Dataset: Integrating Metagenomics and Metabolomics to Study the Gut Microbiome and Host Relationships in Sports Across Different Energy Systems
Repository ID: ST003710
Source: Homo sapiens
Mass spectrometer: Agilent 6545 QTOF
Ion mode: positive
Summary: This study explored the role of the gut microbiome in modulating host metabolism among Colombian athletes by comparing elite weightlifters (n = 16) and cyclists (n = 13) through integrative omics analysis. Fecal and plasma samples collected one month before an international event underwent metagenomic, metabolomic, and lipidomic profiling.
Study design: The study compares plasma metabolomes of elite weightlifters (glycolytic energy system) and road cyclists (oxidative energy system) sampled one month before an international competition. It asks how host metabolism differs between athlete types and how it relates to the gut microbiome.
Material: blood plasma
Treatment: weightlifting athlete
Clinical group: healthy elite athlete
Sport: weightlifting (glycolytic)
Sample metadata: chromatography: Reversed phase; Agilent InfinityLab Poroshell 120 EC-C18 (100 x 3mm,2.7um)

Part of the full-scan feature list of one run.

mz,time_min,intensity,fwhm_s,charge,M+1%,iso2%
776.580,16.81,5.0e3,63,-,-,-
430.389,16.81,3.0e3,98,-,-,-
803.543,16.81,2.9e3,30,-,-,-
824.613,16.81,2.6e3,56,-,-,-
825.654,16.81,1.9e3,9,-,-,-
888.484,16.81,1.3e3,7,-,-,-
503.410,16.83,5.8e3,5,-,-,-
488.396,16.83,4.4e3,6,-,-,-
543.403,16.83,4.3e3,8,-,-,-
327.254,16.83,3.6e3,5,-,-,-
897.455,16.83,3.1e3,67,-,-,-
858.651,16.83,2.8e3,6,-,-,-
338.393,16.83,2.2e3,6,-,-,-
792.699,16.83,1.6e3,13,-,-,-
637.503,16.85,5.2e3,8,-,-,-
522.426,16.85,4.5e3,4,-,-,-
615.518,16.85,3.5e3,7,-,-,-
541.451,16.85,2.8e3,18,-,-,-
922.469,16.85,2.0e3,24,-,-,-
895.005,16.85,1.7e3,7,-,-,-
837.673,16.85,1.7e3,16,-,-,-
700.602,16.85,1.6e3,13,-,-,-
326.398,16.85,1.5e3,10,-,-,-
584.474,16.86,5.9e3,13,1,38,-
327.382,16.86,3.9e3,125,-,-,-
454.374,16.86,2.8e3,183,-,-,-
828.605,16.86,2.3e3,6,-,-,-
851.499,16.86,1.9e3,13,-,-,-
399.250,16.86,1.9e3,25,-,-,-
992.740,16.86,1.7e3,7,-,-,-
607.393,16.88,5.2e3,28,-,-,-
338.378,16.88,4.0e3,6,-,-,-
253.253,16.88,2.5e3,9,-,-,-
571.492,16.88,2.4e3,4,-,-,-
842.492,16.88,2.3e3,17,-,-,-
850.573,16.88,2.1e3,7,-,-,-
81.070,16.88,2.1e3,32,-,-,-
751.605,16.88,2.0e3,16,-,-,-
369.430,16.88,1.6e3,11,-,-,-
425.400,16.90,4.5e3,4,-,-,-
